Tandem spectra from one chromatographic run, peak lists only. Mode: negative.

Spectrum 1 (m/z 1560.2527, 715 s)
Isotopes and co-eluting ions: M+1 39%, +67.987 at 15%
**Large [over 30%]** 283.2641; 309.2802
**Medium [5 to 30%]** 140.0107; 281.2494; 284.2678; 310.2838; 311.2944; 373.9386; 772.5941; 773.5910; 941.0955

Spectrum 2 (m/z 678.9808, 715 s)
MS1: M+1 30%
**Large [over 30%]** 166.9918
**Medium [5 to 30%]** 60.9961; 314.9849; 678.9741
**Small [up to 5%]** 376.3382

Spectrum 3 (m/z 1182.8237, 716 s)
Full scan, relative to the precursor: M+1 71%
**Large [over 30%]** 86.9256; 180.8094; 197.1290; 234.0364; 302.2379; 703.1407

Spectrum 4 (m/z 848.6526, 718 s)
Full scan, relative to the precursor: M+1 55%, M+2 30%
**Large [over 30%]** 61.9872
**Medium [5 to 30%]** 61.0007; 78.9579; 140.8159; 168.0434; 434.9597

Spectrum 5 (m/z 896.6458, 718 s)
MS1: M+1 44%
**Large [over 30%]** 68.9947; 112.9846
**Medium [5 to 30%]** 87.0079; 90.0550; 204.9174; 282.3514; 288.7593

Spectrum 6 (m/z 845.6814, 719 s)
**Large [over 30%]** 61.9872; 78.9579; 168.0423
**Medium [5 to 30%]** 60.9963; 214.8029; 785.6549
**Small [up to 5%]** 60.9995

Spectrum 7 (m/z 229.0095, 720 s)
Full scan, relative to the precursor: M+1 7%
**Large [over 30%]** 229.0094

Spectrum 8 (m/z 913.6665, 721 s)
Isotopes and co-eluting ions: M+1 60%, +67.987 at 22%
**Large [over 30%]** 112.9847; 302.2373
**Medium [5 to 30%]** 104.0529; 134.1234; 372.4200; 509.9069; 635.9078; 711.7388; 757.0000

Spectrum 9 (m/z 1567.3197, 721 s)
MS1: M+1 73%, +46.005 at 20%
**Large [over 30%]** 134.0790; 232.9781; 620.6047; 711.8011

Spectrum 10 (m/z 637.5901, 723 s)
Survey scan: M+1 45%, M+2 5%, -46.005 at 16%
**Large [over 30%]** 214.7520
**Medium [5 to 30%]** 60.9998; 248.3090; 531.2704; 599.5436

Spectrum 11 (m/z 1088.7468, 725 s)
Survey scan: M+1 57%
**Large [over 30%]** 101.0710; 143.1175; 155.0819; 186.1243; 197.1284; 256.2022; 302.2359; 1088.7535
**Medium [5 to 30%]** 144.1019; 153.1236; 157.1347; 264.2621; 446.9073; 519.4117; 891.8959; 893.6142

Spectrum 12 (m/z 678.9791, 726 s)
**Large [over 30%]** 166.9917
**Medium [5 to 30%]** 60.9989; 102.0980; 157.8421; 223.2099; 314.9861; 390.3751; 678.9794

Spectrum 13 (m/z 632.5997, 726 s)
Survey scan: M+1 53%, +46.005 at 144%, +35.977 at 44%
**Large [over 30%]** 223.2061; 390.3745; 632.5995
**Medium [5 to 30%]** 60.9982; 61.0012; 172.9878; 183.8278; 206.9793; 221.2472; 237.2228; 249.2219; 270.0227; 347.3324; 364.0251; 364.3579; 365.3418; 376.3578; 378.3756; 406.3714; 602.5791

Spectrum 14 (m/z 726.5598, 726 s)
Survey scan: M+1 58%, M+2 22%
**Large [over 30%]** 219.0657; 711.5424
**Medium [5 to 30%]** 61.0070; 110.8464; 204.0412; 287.1276; 537.0858; 673.1830; 700.1372; 712.8992

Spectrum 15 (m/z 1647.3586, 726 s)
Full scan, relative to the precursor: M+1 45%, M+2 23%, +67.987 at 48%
**Large [over 30%]** 168.0425; 785.6549; 786.6581
**Medium [5 to 30%]** 169.0460; 302.2375
**Small [up to 5%]** 170.5456; 221.5885; 246.8836; 253.9655; 255.4328; 412.8980; 713.0549

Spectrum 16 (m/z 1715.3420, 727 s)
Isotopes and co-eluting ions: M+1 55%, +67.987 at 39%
**Large [over 30%]** 168.0426; 785.6526; 786.6583
**Medium [5 to 30%]** 156.7097; 302.1656; 367.6418

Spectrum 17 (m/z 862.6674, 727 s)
**Large [over 30%]** 60.9951; 60.9979; 61.9871; 78.0590; 97.1089; 97.9904; 213.0147; 306.1699; 310.6707; 320.9762; 641.2842

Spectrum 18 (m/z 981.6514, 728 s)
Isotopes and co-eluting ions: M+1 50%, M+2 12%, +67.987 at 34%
**Large [over 30%]** 112.9845; 214.7732
**Medium [5 to 30%]** 78.9581; 203.0624; 214.7472; 469.4051; 691.8884; 718.9916

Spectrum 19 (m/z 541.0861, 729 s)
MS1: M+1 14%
**Large [over 30%]** 213.0141; 497.0953
**Medium [5 to 30%]** 60.9837; 195.0231; 214.8253; 214.8524; 302.2355
**Small [up to 5%]** 213.0370; 214.0156

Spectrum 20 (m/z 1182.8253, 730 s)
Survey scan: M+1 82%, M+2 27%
**Large [over 30%]** 140.0100; 297.6750; 365.9351; 566.0748

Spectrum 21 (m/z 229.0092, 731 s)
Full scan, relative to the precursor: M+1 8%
**Large [over 30%]** 229.0094

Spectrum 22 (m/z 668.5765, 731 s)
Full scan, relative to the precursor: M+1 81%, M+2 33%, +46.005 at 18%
**Large [over 30%]** 60.9986; 142.0054; 150.8476; 163.0779; 434.9157

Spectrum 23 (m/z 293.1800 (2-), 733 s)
**Large [over 30%]** 96.9590; 293.1793
**Medium [5 to 30%]** 193.1593
**Small [up to 5%]** 229.0270; 252.9857; 272.9957

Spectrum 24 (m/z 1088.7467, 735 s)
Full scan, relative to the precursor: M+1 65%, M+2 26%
**Large [over 30%]** 101.0709; 143.1185; 144.1023; 155.0820; 186.1237; 197.1290; 256.2038; 893.6008; 1088.7599
**Medium [5 to 30%]** 105.1458; 128.1203; 199.2545; 475.9008; 665.3119

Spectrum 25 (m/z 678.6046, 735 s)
**Large [over 30%]** 166.9918
**Medium [5 to 30%]** 60.9995; 142.8148; 302.1892; 314.9865; 418.4775; 445.9961; 521.4617

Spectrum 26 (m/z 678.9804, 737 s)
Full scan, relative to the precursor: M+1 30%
**Large [over 30%]** 166.9920
**Medium [5 to 30%]** 61.0013; 314.9868; 678.9836
**Small [up to 5%]** 167.8693

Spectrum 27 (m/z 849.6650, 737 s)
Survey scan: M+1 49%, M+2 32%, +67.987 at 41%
**Large [over 30%]** 61.0013; 78.9580; 168.0433; 302.1908; 799.6677
**Medium [5 to 30%]** 99.0439; 127.8264; 256.0227

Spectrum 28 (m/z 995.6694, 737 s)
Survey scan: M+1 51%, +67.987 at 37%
**Large [over 30%]** 112.9844
**Medium [5 to 30%]** 139.1998

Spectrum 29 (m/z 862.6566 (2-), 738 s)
**Large [over 30%]** 213.0141; 302.2368; 367.0223; 387.0236; 407.0328; 434.0258; 435.0225; 682.0362

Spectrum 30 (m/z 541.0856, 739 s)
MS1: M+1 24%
**Large [over 30%]** 213.0138; 497.0951
**Medium [5 to 30%]** 195.0233; 231.0238

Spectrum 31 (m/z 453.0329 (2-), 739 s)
**Large [over 30%]** 213.0138; 453.0340
**Medium [5 to 30%]** 53.8903; 60.9988; 143.0103; 226.3317; 239.0099; 256.7902; 302.2365; 405.0276
**Small [up to 5%]** 61.2152; 107.8367

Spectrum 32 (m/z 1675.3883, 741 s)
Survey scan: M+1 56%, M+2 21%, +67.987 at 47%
**Large [over 30%]** 168.0424; 799.6707; 800.6732

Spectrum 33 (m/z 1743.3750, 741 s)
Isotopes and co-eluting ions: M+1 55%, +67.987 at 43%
**Large [over 30%]** 168.0428; 799.6719; 800.6720
**Medium [5 to 30%]** 159.2232; 250.5815; 302.2397; 382.2942; 706.4639; 917.1823; 1197.1907; 1266.4596

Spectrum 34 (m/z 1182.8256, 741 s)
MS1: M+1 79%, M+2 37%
**Large [over 30%]** 106.1045; 173.8313; 236.8832; 238.7657; 249.9590; 279.7912; 328.7852; 499.5486; 706.3797; 718.8412

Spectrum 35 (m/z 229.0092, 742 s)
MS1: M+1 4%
**Large [over 30%]** 229.0091

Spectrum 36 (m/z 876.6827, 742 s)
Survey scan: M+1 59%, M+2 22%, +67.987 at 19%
**Large [over 30%]** 61.9872
**Medium [5 to 30%]** 216.0788; 216.1040

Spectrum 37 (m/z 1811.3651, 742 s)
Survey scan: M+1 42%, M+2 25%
**Large [over 30%]** 168.0429; 302.1849; 713.2109; 799.6691
**Medium [5 to 30%]** 195.6938; 481.1405; 800.6733; 1188.5547

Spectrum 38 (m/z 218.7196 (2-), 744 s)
**Large [over 30%]** 154.9921; 170.9870; 178.9921; 198.9810; 198.9992
**Medium [5 to 30%]** 53.3960; 71.2849; 79.9437; 119.9463; 124.3887; 130.9915; 132.9893; 146.5214; 190.9922; 199.9927; 200.6872

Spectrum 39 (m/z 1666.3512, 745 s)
**Large [over 30%]** 168.0423; 799.6709; 800.6743
**Medium [5 to 30%]** 121.1730; 124.2834; 239.4777; 302.1862; 303.2319; 341.0963; 344.2645; 801.6735; 841.3977; 1151.6771; 1344.3403; 1353.6667

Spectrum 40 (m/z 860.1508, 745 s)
**Large [over 30%]** 78.9579; 168.0423; 799.6740
**Medium [5 to 30%]** 60.9984; 61.0016; 100.0316; 529.7977; 609.3404

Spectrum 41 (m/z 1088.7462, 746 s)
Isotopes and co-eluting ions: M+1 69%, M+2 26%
**Large [over 30%]** 143.1182; 155.0819; 186.1246; 197.1287; 256.2039; 508.3533; 1088.7572
**Medium [5 to 30%]** 356.0490; 920.9123; 1041.5674

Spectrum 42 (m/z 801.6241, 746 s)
**Large [over 30%]** 78.9579; 168.0423
**Medium [5 to 30%]** 169.0461
**Small [up to 5%]** 122.9845

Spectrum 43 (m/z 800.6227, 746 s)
**Large [over 30%]** 78.9579; 168.0423
**Small [up to 5%]** 61.0011

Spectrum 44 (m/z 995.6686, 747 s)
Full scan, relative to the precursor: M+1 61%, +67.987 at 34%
**Large [over 30%]** 112.9847
**Medium [5 to 30%]** 69.9181; 71.9435; 107.0106; 322.2378; 737.1187

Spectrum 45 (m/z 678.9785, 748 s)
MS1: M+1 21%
**Large [over 30%]** 166.9920
**Medium [5 to 30%]** 61.0030; 302.2386; 314.9857; 678.9780
**Small [up to 5%]** 82.9588; 91.0141; 195.9047; 271.3207

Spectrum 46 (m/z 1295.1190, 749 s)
**Large [over 30%]** 217.2946
**Medium [5 to 30%]** 128.6122; 134.7252; 140.8120; 245.7534; 302.2334; 337.0885

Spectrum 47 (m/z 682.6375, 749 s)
**Large [over 30%]** 60.9971; 71.9153; 118.0709; 288.7811; 302.1908; 328.3541; 337.3458; 351.0881; 383.3524; 453.0320; 500.9307; 631.1229; 682.6292

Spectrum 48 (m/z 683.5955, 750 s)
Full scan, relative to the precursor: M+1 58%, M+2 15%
**Large [over 30%]** 61.9871; 215.0761
**Medium [5 to 30%]** 60.9152; 88.9327; 216.9819; 253.9379; 302.1903; 555.3129; 576.0706

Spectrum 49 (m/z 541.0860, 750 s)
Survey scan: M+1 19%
**Large [over 30%]** 213.0140; 497.0960
**Medium [5 to 30%]** 60.9140; 195.0233; 215.0461; 215.0709

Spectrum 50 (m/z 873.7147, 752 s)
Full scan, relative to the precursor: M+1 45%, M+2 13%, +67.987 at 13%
**Large [over 30%]** 61.9872; 78.9579; 168.0422; 813.6881
**Medium [5 to 30%]** 60.9999; 111.1041; 169.2216; 290.9568; 302.2381; 459.1472
**Small [up to 5%]** 61.0028

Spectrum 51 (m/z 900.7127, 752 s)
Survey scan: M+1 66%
**Large [over 30%]** 89.0231; 217.0179
**Medium [5 to 30%]** 126.8411; 142.1884; 148.9103; 251.1309; 309.2798; 348.3534; 434.3970; 579.9633

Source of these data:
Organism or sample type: Mus musculus
Mass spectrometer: Thermo Q Exactive HF-X Orbitrap
Extract: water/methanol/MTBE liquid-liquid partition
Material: liver
Strain: C57BL/6J
Genotype: p53 K316P mutant
Method: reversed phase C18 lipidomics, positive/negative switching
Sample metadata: experimental factor(s): p53 K316P m/m
Data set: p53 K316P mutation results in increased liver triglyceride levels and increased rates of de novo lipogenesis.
